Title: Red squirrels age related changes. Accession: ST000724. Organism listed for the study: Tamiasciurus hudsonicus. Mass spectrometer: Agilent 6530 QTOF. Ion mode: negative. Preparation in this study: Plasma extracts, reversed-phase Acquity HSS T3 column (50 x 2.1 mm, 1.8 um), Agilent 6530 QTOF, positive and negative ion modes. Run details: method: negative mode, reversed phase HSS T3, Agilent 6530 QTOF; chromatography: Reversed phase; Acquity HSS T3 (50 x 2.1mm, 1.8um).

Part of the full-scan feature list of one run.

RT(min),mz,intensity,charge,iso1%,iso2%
0.50,174.956,1.3e5,1,4,2
0.50,304.914,9.1e4,1,6,4
0.50,434.872,4.5e4,1,8,-
0.50,564.830,1.8e4,1,11,8
0.50,678.811,1.4e4,1,34,24
0.51,288.937,1.5e5,1,18,17
0.51,418.895,8.8e4,1,20,20
0.51,548.852,4.0e4,1,24,21
0.51,532.875,3.7e4,1,36,38
0.51,662.832,1.3e4,1,47,43
0.51,792.790,1.2e4,1,57,52
0.52,402.917,7.8e4,1,33,34
0.52,516.897,1.7e4,1,53,56
0.52,386.939,1.5e4,-,-,-
0.52,262.931,1.3e4,1,29,64
0.52,272.959,1.4e5,1,30,31
0.53,158.978,1.0e5,1,17,14
0.53,356.925,3.2e4,-,-,-
0.53,470.906,2.1e4,-,-,-
0.53,486.884,2.0e4,1,22,25
0.53,554.871,1.7e4,-,-,-
0.53,372.902,1.4e4,-,-,-
0.53,340.947,1.2e4,-,-,-
0.53,622.857,1.2e4,-,-,-
0.54,226.966,8.5e4,1,17,16
0.54,242.944,3.6e4,-,-,-
0.54,424.912,2.4e4,-,-,-
0.54,492.899,1.9e4,-,-,-
0.54,560.888,1.8e4,-,-,-
0.54,440.890,1.2e4,-,-,-
0.55,362.941,8.4e4,1,19,17
0.55,294.954,5.3e4,1,18,-
0.55,378.918,3.6e4,-,-,-
0.55,430.929,2.6e4,-,-,-
0.55,514.894,2.5e4,-,-,-
0.55,310.931,2.4e4,-,-,-
0.55,446.906,2.3e4,-,-,-
0.55,650.869,1.7e4,-,-,-
0.56,112.986,2.4e5,1,2,-
0.56,248.961,1.1e5,1,5,-
0.56,316.948,8.8e4,-,-,-
0.56,384.936,5.7e4,-,-,-
0.56,180.972,4.5e4,-,-,-
0.56,604.872,1.5e4,-,-,-
0.56,672.859,1.1e4,-,-,-
0.57,306.919,2.1e4,-,-,-
0.57,102.957,5.8e4,-,-,-
0.57,238.931,2.5e4,-,-,-
0.57,335.046,2.2e4,-,-,-
0.57,291.084,2.2e4,-,-,-
0.57,313.065,2.0e4,-,-,-
0.57,104.954,2.0e4,-,-,-
0.57,296.890,1.6e4,-,-,-
0.57,357.029,1.4e4,-,-,-
0.57,228.902,1.2e4,-,-,-
0.58,92.928,3.3e4,-,-,-
0.62,92.892,4.6e4,-,-,-
0.62,118.012,4.0e4,-,-,-
0.62,94.889,3.0e4,-,-,-
0.62,145.022,2.3e4,-,-,-
0.63,268.759,2.4e4,-,-,-
0.63,146.007,2.0e4,-,-,-
0.63,150.846,1.6e4,-,-,-
0.63,266.761,1.5e4,-,-,-
0.63,270.756,1.5e4,-,-,-
0.63,210.800,1.1e4,-,-,-
0.65,214.991,2.5e6,1,7,34
0.65,134.990,8.4e4,-,-,-
0.65,152.843,1.5e4,-,-,-
0.67,367.064,1.7e4,-,-,-
0.67,693.057,1.2e4,-,-,-
0.70,963.192,1.5e4,1,34,13
0.71,863.126,1.1e4,1,30,-
0.72,619.023,3.6e4,1,21,-
0.72,841.142,3.1e4,1,32,10
0.72,741.073,2.5e4,-,-,-
0.72,819.160,2.4e4,1,31,10
0.72,719.091,1.5e4,1,29,-
0.72,957.181,1.5e4,-,-,-
0.74,941.209,6.1e4,1,36,13
0.75,725.103,1.3e4,-,-,-
0.77,919.228,1.1e5,1,33,11
0.77,935.199,1.9e4,1,35,-
0.78,605.155,3.3e5,1,23,6
0.78,389.052,6.2e4,1,14,7
0.78,621.127,2.3e4,1,23,12
0.79,291.082,1.7e6,1,12,2
0.80,411.034,1.8e4,-,-,-
0.82,627.136,4.4e4,1,25,10
0.82,459.110,1.8e4,1,21,-
0.82,173.008,4.2e5,1,7,2
0.82,129.019,9.3e4,1,6,-
0.83,89.024,4.3e5,1,3,1
0.83,179.054,3.1e4,1,8,2
0.83,124.999,2.8e4,-,-,-
0.83,85.029,1.5e4,-,-,-
0.84,201.036,3.2e4,-,-,-
0.84,269.086,1.8e4,1,11,3
0.85,313.064,9.2e4,1,12,-
0.87,128.035,2.4e5,-,-,-
0.89,343.994,3.8e4,-,-,-
0.89,215.031,1.6e4,1,13,-
0.92,145.014,1.4e4,-,-,-
0.94,146.982,1.3e4,-,-,-
0.95,481.092,2.0e4,1,20,5
0.97,279.034,1.7e4,1,12,-
0.98,167.020,2.7e5,1,7,1
0.98,89.024,2.2e5,1,3,1
0.98,357.030,2.0e4,1,15,-
0.98,303.032,1.8e4,1,11,-
1.01,335.048,2.3e5,1,13,2
1.01,381.029,8.0e4,1,14,3
1.02,649.120,2.5e4,1,26,7
1.02,359.047,1.4e5,1,13,3
1.02,264.988,3.5e4,1,8,6
1.02,595.037,1.7e4,1,21,11
1.03,191.019,2.8e6,1,7,2
1.06,111.008,6.6e4,1,5,-
1.07,405.027,2.7e5,1,14,-
1.07,619.036,4.7e4,1,19,7
1.07,288.985,2.1e4,1,9,7
1.07,421.000,1.8e4,-,-,-
1.07,641.018,1.5e4,1,22,11
1.07,310.968,2.4e4,1,9,7
1.08,117.018,3.5e4,1,6,-
1.09,427.009,1.8e4,1,15,6
1.11,248.977,1.4e4,1,9,33
1.17,313.065,1.6e4,1,13,-
1.21,129.020,2.7e4,-,-,-
1.22,173.009,1.3e5,1,7,2
1.22,128.035,1.1e5,-,-,-
1.22,130.050,1.4e4,-,-,-
1.34,180.066,7.4e4,1,10,1
1.34,424.136,1.3e4,1,22,-
1.35,117.019,7.8e4,1,5,-
1.36,279.039,8.8e4,1,11,32
1.41,189.040,1.5e4,1,15,-
1.53,215.033,3.1e4,1,9,33
1.53,231.134,1.6e4,1,11,-
1.53,130.050,1.5e4,1,10,-
1.54,103.040,2.3e4,1,5,-
1.54,171.027,1.4e4,1,7,-
1.55,243.064,1.8e4,1,10,38
1.60,198.074,1.3e4,-,-,-
1.62,130.087,6.3e4,-,-,-
1.72,129.060,7.3e4,-,-,-
1.77,326.088,2.6e4,1,18,-
1.82,103.040,2.6e4,1,4,-
1.90,196.020,1.4e4,-,-,-
1.91,160.044,1.8e5,1,9,5
1.91,228.031,1.9e4,1,9,7
1.91,321.095,1.4e4,1,20,12
1.91,343.077,1.3e4,-,-,-
1.92,218.002,1.3e4,-,-,-
2.15,456.258,1.3e4,1,26,5
2.29,326.088,4.5e4,1,16,3
2.33,115.040,5.6e4,1,7,-
2.51,230.013,6.2e4,1,11,5
2.56,191.014,1.5e4,-,-,-
2.56,351.132,1.4e4,1,24,4
2.57,164.071,2.3e5,1,10,1
2.57,232.059,2.6e4,1,14,-
2.58,188.986,1.4e5,1,8,-
2.60,117.056,2.1e4,1,5,-
3.13,172.991,2.0e5,1,7,5
3.43,212.002,1.7e5,1,10,5
3.61,117.056,1.6e5,1,6,-
3.63,571.285,5.7e4,1,29,6
3.68,203.083,3.2e5,1,14,47
3.68,407.172,6.7e4,1,27,98
3.68,239.059,2.3e4,1,15,81
3.68,191.019,1.9e4,1,7,2
3.68,411.162,1.6e4,1,24,5
3.68,429.155,2.3e4,1,32,101
3.69,261.041,1.2e4,1,16,81
3.70,271.070,1.7e4,1,17,-
3.92,181.050,2.0e4,1,9,2
3.94,397.221,1.4e4,1,30,-
3.95,254.081,4.4e4,1,13,33
3.95,218.104,3.0e4,1,14,-
4.46,129.056,4.4e5,1,6,1
4.46,197.043,1.7e4,1,9,-
4.53,179.057,1.4e4,1,10,-
4.74,203.002,3.1e4,1,9,6
4.84,197.043,1.6e4,-,-,-
4.86,281.101,1.2e4,1,15,-
4.87,129.056,5.6e5,1,6,1
4.92,178.051,8.2e4,1,11,1
4.96,165.019,1.7e5,1,9,1
4.97,121.029,1.6e4,1,10,-
5.34,263.104,8.4e4,1,15,2
5.34,486.305,2.0e4,1,25,6
5.45,137.037,2.7e4,1,8,-
5.45,205.025,1.7e4,1,10,-
5.54,187.007,1.1e6,1,8,5
5.54,397.004,2.3e4,1,19,13
5.55,254.994,1.9e4,1,12,7
5.74,168.989,4.5e4,1,4,-
5.75,212.979,6.9e4,1,5,1
6.04,230.997,2.3e4,1,10,7
